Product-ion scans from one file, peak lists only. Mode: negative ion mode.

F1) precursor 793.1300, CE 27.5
mass=73.0295, height=9 | mass=99.9258, height=4 | mass=116.9285, height=100 | mass=117.0193, height=21

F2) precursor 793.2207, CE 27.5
mass=135.0452, height=6 | mass=161.0244, height=3 | mass=179.0351, height=9 | mass=191.0563, height=100 | mass=221.0462, height=3 | mass=251.0563, height=3 | mass=281.0663, height=4 | mass=353.0881, height=29
mass=379.1037, height=4 | mass=439.1263, height=7

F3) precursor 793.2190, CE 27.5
mass=59.0138, height=4 | mass=93.0342, height=5 | mass=113.0245, height=4 | mass=156.0579, height=4 | mass=171.0815, height=25 | mass=191.0563, height=48 | mass=215.0716, height=89 | mass=259.0604, height=3
mass=353.0884, height=11 | mass=439.1250, height=100

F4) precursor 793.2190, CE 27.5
mass=59.0138, height=4 | mass=93.0342, height=5 | mass=113.0245, height=4 | mass=156.0579, height=4 | mass=171.0815, height=25 | mass=191.0563, height=48 | mass=215.0716, height=89 | mass=259.0604, height=3
mass=353.0884, height=11 | mass=439.1250, height=100

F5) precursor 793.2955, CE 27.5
mass=99.9257, height=3 | mass=116.9285, height=100

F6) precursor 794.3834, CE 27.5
mass=73.0294, height=8 | mass=116.9286, height=100 | mass=117.0192, height=23 | mass=117.9287, height=26 | mass=118.0146, height=44

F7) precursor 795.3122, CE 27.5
mass=99.9259, height=4 | mass=116.9286, height=100 | mass=117.0194, height=7

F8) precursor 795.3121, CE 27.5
mass=99.9258, height=4 | mass=116.9285, height=100 | mass=117.0193, height=5

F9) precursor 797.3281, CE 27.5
mass=116.9285, height=100

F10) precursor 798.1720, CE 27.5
mass=96.9600, height=100

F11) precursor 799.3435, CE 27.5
mass=99.9258, height=4 | mass=116.9285, height=100

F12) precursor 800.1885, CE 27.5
mass=96.9601, height=100 | mass=191.0563, height=7 | mass=367.1042, height=4

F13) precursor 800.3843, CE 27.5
mass=78.9589, height=13 | mass=152.9959, height=100 | mass=279.2332, height=66 | mass=800.3843, height=65

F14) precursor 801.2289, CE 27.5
mass=96.9600, height=100

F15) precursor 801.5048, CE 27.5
mass=78.9590, height=19 | mass=152.9958, height=100 | mass=171.0064, height=4 | mass=409.2365, height=46

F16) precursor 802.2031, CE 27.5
mass=96.9600, height=100 | mass=191.0561, height=9 | mass=367.1028, height=3

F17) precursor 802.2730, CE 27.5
mass=121.0295, height=100

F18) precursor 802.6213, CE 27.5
mass=487.3435, height=100

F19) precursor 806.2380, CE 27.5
mass=160.0404, height=100 | mass=204.0305, height=6 | mass=366.0832, height=50

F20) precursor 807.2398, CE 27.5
mass=96.9600, height=100

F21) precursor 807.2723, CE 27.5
mass=87.0088, height=4 | mass=93.0344, height=22 | mass=111.0450, height=4 | mass=173.0453, height=13 | mass=191.0562, height=100 | mass=193.0504, height=10 | mass=367.1038, height=56

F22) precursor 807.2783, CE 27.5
mass=66.9920, height=22 | mass=133.0145, height=100 | mass=212.8117, height=19 | mass=424.3157, height=21

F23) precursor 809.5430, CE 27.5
mass=185.1183, height=8 | mass=279.2331, height=5 | mass=293.2125, height=100

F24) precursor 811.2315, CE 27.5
mass=179.0350, height=4 | mass=191.0563, height=100 | mass=197.0457, height=7 | mass=353.0883, height=31 | mass=457.1366, height=8

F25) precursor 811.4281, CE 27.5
mass=150.0319, height=9 | mass=178.0271, height=44 | mass=254.0948, height=3 | mass=282.0899, height=28 | mass=297.1133, height=100

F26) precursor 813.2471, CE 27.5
mass=191.0562, height=100 | mass=353.0882, height=27

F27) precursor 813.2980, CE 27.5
mass=175.0404, height=5 | mass=225.0565, height=5 | mass=240.0419, height=5 | mass=240.0792, height=17 | mass=241.0506, height=22 | mass=255.0664, height=88 | mass=256.0744, height=41 | mass=270.0898, height=100
mass=271.0978, height=63 | mass=301.1084, height=72

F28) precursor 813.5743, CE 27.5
mass=171.1028, height=7 | mass=279.2332, height=29 | mass=297.2438, height=100

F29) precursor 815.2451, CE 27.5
mass=96.9600, height=100

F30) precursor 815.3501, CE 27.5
mass=59.0138, height=70 | mass=209.1184, height=100

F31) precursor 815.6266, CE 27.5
mass=283.2646, height=100 | mass=313.2754, height=77

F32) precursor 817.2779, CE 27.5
mass=71.0138, height=7 | mass=115.0036, height=34 | mass=133.0143, height=100

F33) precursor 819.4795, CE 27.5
mass=78.9591, height=19 | mass=152.9958, height=100 | mass=409.2368, height=48

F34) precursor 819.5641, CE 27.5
mass=171.1027, height=19 | mass=277.2175, height=30 | mass=295.2280, height=100

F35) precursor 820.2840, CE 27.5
mass=164.0477, height=8 | mass=190.0272, height=15 | mass=191.0352, height=12 | mass=205.0506, height=50 | mass=206.0582, height=10 | mass=221.0820, height=22 | mass=223.0613, height=36 | mass=237.0763, height=8
mass=265.0718, height=46 | mass=485.1673, height=100

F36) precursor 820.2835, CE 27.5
mass=164.0480, height=15 | mass=190.0273, height=36 | mass=205.0507, height=99 | mass=223.0614, height=20 | mass=485.1671, height=100

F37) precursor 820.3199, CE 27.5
mass=101.0245, height=5 | mass=164.0478, height=8 | mass=190.0273, height=32 | mass=205.0508, height=82 | mass=223.0607, height=8 | mass=409.2093, height=4 | mass=469.1723, height=100

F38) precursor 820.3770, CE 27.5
mass=134.0374, height=62 | mass=149.0609, height=14 | mass=160.0164, height=5 | mass=175.0396, height=11 | mass=193.0506, height=100 | mass=228.1611, height=5 | mass=283.0612, height=6 | mass=591.2090, height=74

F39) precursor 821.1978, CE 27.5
mass=99.9259, height=5 | mass=116.9285, height=100 | mass=117.0192, height=8

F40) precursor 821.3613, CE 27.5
mass=87.0087, height=23 | mass=153.1285, height=15 | mass=197.1186, height=35 | mass=215.1290, height=100

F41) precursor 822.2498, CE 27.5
mass=120.0124, height=100 | mass=179.0350, height=4 | mass=197.0456, height=13 | mass=359.0988, height=6 | mass=462.1440, height=64

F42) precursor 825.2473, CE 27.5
mass=85.0295, height=3 | mass=191.0563, height=100

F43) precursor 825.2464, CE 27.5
mass=191.0563, height=100

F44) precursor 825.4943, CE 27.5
mass=394.8768, height=8 | mass=460.3864, height=8 | mass=671.9394, height=9 | mass=825.4927, height=100

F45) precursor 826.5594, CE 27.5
mass=225.1601, height=1 | mass=773.7747, height=1 | mass=790.5793, height=1 | mass=826.5594, height=100

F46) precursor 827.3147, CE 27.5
mass=146.0374, height=53 | mass=150.0321, height=29 | mass=164.0479, height=53 | mass=165.0557, height=79 | mass=179.0713, height=71 | mass=180.0428, height=62 | mass=195.0664, height=100 | mass=373.1296, height=27
mass=421.1510, height=93 | mass=647.2366, height=31

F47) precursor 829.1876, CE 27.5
mass=96.9600, height=100

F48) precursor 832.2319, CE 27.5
mass=93.0348, height=6 | mass=137.0244, height=34 | mass=162.0558, height=8 | mass=296.0563, height=10 | mass=299.0778, height=5 | mass=310.0725, height=5 | mass=311.0790, height=8 | mass=326.1036, height=100
mass=370.0938, height=10 | mass=532.1465, height=55

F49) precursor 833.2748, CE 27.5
mass=71.0137, height=6 | mass=115.0037, height=41 | mass=133.0143, height=100

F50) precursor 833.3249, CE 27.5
mass=199.1341, height=20 | mass=268.0378, height=15 | mass=283.0613, height=100 | mass=633.1834, height=6

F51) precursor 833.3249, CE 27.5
mass=199.1341, height=21 | mass=268.0378, height=16 | mass=283.0614, height=100 | mass=633.1835, height=11

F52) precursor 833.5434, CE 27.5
mass=295.2281, height=100

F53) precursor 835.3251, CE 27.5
mass=139.0404, height=4 | mass=191.0563, height=100 | mass=353.0883, height=27

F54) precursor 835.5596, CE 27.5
mass=195.1392, height=11 | mass=223.1338, height=8 | mass=275.2023, height=7 | mass=293.2126, height=100 | mass=295.2270, height=4

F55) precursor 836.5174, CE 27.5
mass=61.9883, height=100

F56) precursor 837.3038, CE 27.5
mass=72.9930, height=42 | mass=123.0449, height=10 | mass=135.0454, height=11 | mass=179.0350, height=44 | mass=197.0456, height=100 | mass=359.0991, height=13 | mass=457.1356, height=92

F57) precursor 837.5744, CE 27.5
mass=279.2334, height=5 | mass=295.2282, height=100

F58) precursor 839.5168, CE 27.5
mass=107.0869, height=4 | mass=181.1239, height=4 | mass=183.1028, height=19 | mass=195.1391, height=9 | mass=221.1543, height=8 | mass=239.1655, height=30 | mass=291.1972, height=15 | mass=293.2131, height=6
mass=309.2076, height=100 | mass=529.3032, height=5

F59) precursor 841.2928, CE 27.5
mass=150.0321, height=26 | mass=160.0164, height=13 | mass=164.0476, height=13 | mass=165.0556, height=28 | mass=175.0399, height=42 | mass=190.0274, height=36 | mass=193.0503, height=12 | mass=205.0506, height=49
mass=645.2220, height=39 | mass=841.2928, height=100

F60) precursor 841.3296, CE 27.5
mass=150.0322, height=57 | mass=151.0399, height=20 | mass=165.0192, height=44 | mass=165.0556, height=80 | mass=180.0428, height=86 | mass=181.0503, height=26 | mass=195.0664, height=98 | mass=210.0537, height=19
mass=793.3106, height=25 | mass=841.3294, height=100

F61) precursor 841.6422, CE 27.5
mass=80.9652, height=3 | mass=267.2695, height=100 | mass=269.2852, height=25 | mass=313.2747, height=9 | mass=341.2701, height=10

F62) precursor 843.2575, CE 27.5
mass=191.0563, height=100 | mass=353.0884, height=25

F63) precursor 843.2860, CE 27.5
mass=71.0136, height=2 | mass=180.2119, height=2 | mass=284.8422, height=2 | mass=285.0378, height=2 | mass=469.1721, height=17 | mass=540.4532, height=2 | mass=611.2211, height=2 | mass=695.2545, height=3
mass=716.2037, height=2 | mass=843.2853, height=100

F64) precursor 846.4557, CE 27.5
mass=122.0612, height=9 | mass=243.0785, height=9 | mass=269.0925, height=12 | mass=325.0827, height=9 | mass=343.4046, height=7 | mass=384.6809, height=6 | mass=474.1320, height=14 | mass=506.1547, height=8
mass=721.3211, height=8 | mass=846.4522, height=100

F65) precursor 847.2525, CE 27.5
mass=71.0137, height=6 | mass=115.0036, height=37 | mass=133.0143, height=100

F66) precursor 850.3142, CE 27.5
mass=59.0139, height=5 | mass=89.0243, height=3 | mass=164.0478, height=4 | mass=190.0274, height=9 | mass=205.0509, height=34 | mass=223.0613, height=6 | mass=446.1777, height=5 | mass=463.1621, height=6
mass=469.1721, height=100 | mass=709.2730, height=4

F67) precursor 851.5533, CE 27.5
mass=165.1284, height=6 | mass=191.1443, height=4 | mass=277.2175, height=9 | mass=293.2126, height=100 | mass=311.2231, height=25

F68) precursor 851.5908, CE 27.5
mass=253.2175, height=100

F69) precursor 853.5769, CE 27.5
mass=61.9883, height=100 | mass=793.5905, height=13 | mass=853.5773, height=69

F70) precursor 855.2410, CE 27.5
mass=61.9882, height=8 | mass=153.0553, height=8 | mass=175.0762, height=18 | mass=178.0639, height=10 | mass=197.0457, height=55 | mass=326.0651, height=21 | mass=329.1395, height=37 | mass=341.0882, height=33
mass=701.2451, height=9 | mass=855.2395, height=100

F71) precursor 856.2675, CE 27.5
mass=191.0563, height=100 | mass=353.0883, height=31

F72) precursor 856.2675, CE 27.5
mass=191.0563, height=100 | mass=353.0883, height=31

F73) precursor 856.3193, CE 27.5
mass=160.0530, height=14 | mass=164.0480, height=7 | mass=175.0764, height=35 | mass=177.0556, height=7 | mass=178.0634, height=19 | mass=192.0794, height=15 | mass=329.1398, height=100 | mass=343.1556, height=6
mass=359.1499, height=9 | mass=694.2668, height=74

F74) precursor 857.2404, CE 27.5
mass=96.9601, height=100

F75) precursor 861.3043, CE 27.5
mass=93.0345, height=9 | mass=119.0501, height=13 | mass=137.0244, height=4 | mass=155.0350, height=5 | mass=163.0401, height=38 | mass=173.0455, height=100 | mass=191.0564, height=11 | mass=337.0934, height=57

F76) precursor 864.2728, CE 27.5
mass=94.0297, height=18 | mass=124.0403, height=100 | mass=272.0931, height=43

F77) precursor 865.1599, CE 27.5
mass=96.9600, height=100 | mass=432.0758, height=8

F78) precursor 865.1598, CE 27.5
mass=96.9600, height=100 | mass=432.0757, height=8

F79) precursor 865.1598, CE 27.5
mass=96.9600, height=100 | mass=432.0755, height=8

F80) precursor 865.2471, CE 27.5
mass=294.0401, height=5 | mass=308.0564, height=14 | mass=309.0650, height=14 | mass=324.0879, height=100 | mass=368.0776, height=11 | mass=530.1309, height=58

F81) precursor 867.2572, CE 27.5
mass=191.0562, height=100

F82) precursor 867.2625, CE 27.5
mass=294.0408, height=4 | mass=308.0567, height=15 | mass=309.0645, height=13 | mass=324.0882, height=100 | mass=368.0778, height=10 | mass=530.1313, height=52

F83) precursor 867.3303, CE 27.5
mass=71.0140, height=4 | mass=89.0243, height=5 | mass=101.0243, height=4 | mass=164.0480, height=6 | mass=179.0710, height=5 | mass=190.0273, height=14 | mass=205.0508, height=52 | mass=223.0614, height=9
mass=463.1608, height=8 | mass=469.1722, height=100

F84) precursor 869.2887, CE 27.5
mass=134.0374, height=19 | mass=149.0606, height=7 | mass=160.0167, height=44 | mass=175.0401, height=100 | mass=193.0505, height=15 | mass=721.2568, height=6 | mass=781.2737, height=9 | mass=869.2878, height=96

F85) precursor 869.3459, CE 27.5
mass=119.0501, height=43 | mass=145.0295, height=14 | mass=163.0401, height=100 | mass=189.0562, height=5 | mass=191.0565, height=6 | mass=507.1876, height=71 | mass=605.2239, height=13 | mass=869.3448, height=5

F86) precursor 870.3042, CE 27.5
mass=61.9883, height=100

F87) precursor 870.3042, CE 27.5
mass=61.9883, height=100

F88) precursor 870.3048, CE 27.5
mass=61.9883, height=100

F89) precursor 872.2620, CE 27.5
mass=160.0403, height=67 | mass=191.0562, height=100 | mass=192.0601, height=6 | mass=353.0880, height=23 | mass=354.0924, height=3 | mass=356.1140, height=63 | mass=518.1677, height=67 | mass=872.2568, height=5

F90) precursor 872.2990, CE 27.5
mass=61.9883, height=100

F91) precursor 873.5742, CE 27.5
mass=249.1861, height=100

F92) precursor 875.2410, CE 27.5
mass=268.0378, height=34 | mass=283.0613, height=100

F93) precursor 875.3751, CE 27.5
mass=96.9601, height=43 | mass=551.2694, height=100 | mass=875.3760, height=73

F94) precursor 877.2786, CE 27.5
mass=111.0088, height=100 | mass=173.0092, height=12

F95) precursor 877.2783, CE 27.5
mass=113.0245, height=100 | mass=145.0293, height=6 | mass=175.0397, height=5 | mass=193.0513, height=5 | mass=235.0601, height=4 | mass=307.0823, height=5 | mass=421.1148, height=21 | mass=455.1565, height=9

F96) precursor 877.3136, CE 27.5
mass=93.0345, height=9 | mass=111.0452, height=4 | mass=119.0502, height=7 | mass=137.0246, height=4 | mass=155.0351, height=5 | mass=163.0401, height=19 | mass=173.0455, height=100 | mass=191.0565, height=9
mass=337.0934, height=48

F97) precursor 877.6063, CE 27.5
mass=253.2176, height=100 | mass=279.2332, height=12

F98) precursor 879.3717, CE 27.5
mass=72.9930, height=7 | mass=135.0452, height=4 | mass=179.0353, height=7 | mass=197.0457, height=13 | mass=267.0658, height=4 | mass=310.1090, height=24 | mass=325.1322, height=100 | mass=340.1556, height=100

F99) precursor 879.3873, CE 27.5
mass=71.0138, height=4 | mass=101.0245, height=5 | mass=164.0480, height=9 | mass=190.0272, height=36 | mass=205.0507, height=99 | mass=208.0373, height=4 | mass=223.0613, height=11 | mass=409.2082, height=14
mass=454.1488, height=3 | mass=469.1719, height=100

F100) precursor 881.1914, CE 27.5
mass=96.9600, height=100 | mass=432.0766, height=5

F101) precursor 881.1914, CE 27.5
mass=96.9601, height=100 | mass=432.0771, height=5

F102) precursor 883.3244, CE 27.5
mass=72.9931, height=4 | mass=75.0087, height=100 | mass=469.1707, height=5

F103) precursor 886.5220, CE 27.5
mass=78.9590, height=29 | mass=96.9695, height=4 | mass=152.9958, height=100 | mass=196.0382, height=6 | mass=279.2331, height=55 | mass=409.2368, height=57 | mass=476.2787, height=45

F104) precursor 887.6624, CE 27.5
mass=155.1078, height=9 | mass=279.2333, height=11 | mass=297.2438, height=100

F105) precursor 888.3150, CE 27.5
mass=61.9883, height=100

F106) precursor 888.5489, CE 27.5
mass=96.9600, height=100 | mass=888.5499, height=21

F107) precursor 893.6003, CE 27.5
mass=225.2225, height=43 | mass=271.2281, height=100

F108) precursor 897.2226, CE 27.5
mass=96.9600, height=100 | mass=448.1074, height=7

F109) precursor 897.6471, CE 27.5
mass=259.2424, height=5 | mass=303.2332, height=100

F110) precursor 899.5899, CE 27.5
mass=277.2175, height=100

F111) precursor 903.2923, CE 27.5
mass=87.0088, height=5 | mass=93.0345, height=20 | mass=111.0450, height=4 | mass=173.0455, height=10 | mass=191.0563, height=100 | mass=193.0507, height=7 | mass=367.1036, height=61

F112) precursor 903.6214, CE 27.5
mass=279.2332, height=100

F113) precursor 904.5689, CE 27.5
mass=78.9590, height=28 | mass=152.9958, height=100 | mass=255.2328, height=3 | mass=409.2363, height=57

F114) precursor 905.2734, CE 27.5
mass=93.0345, height=11 | mass=135.0452, height=37 | mass=137.0243, height=5 | mass=155.0350, height=8 | mass=161.0243, height=4 | mass=173.0454, height=98 | mass=179.0350, height=71 | mass=191.0563, height=53
mass=353.0881, height=100 | mass=905.2728, height=6

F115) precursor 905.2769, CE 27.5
mass=94.9809, height=4 | mass=96.9600, height=100

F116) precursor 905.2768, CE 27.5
mass=96.9601, height=100

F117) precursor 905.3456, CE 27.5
mass=183.1391, height=3 | mass=209.1548, height=49 | mass=211.1341, height=76 | mass=271.1554, height=100 | mass=283.0619, height=7

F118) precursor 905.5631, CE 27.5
mass=171.1027, height=27 | mass=183.1028, height=5 | mass=249.1861, height=22 | mass=277.2174, height=44 | mass=295.2281, height=100

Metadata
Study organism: Coptis chinensis
MS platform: Q Exactive
Title: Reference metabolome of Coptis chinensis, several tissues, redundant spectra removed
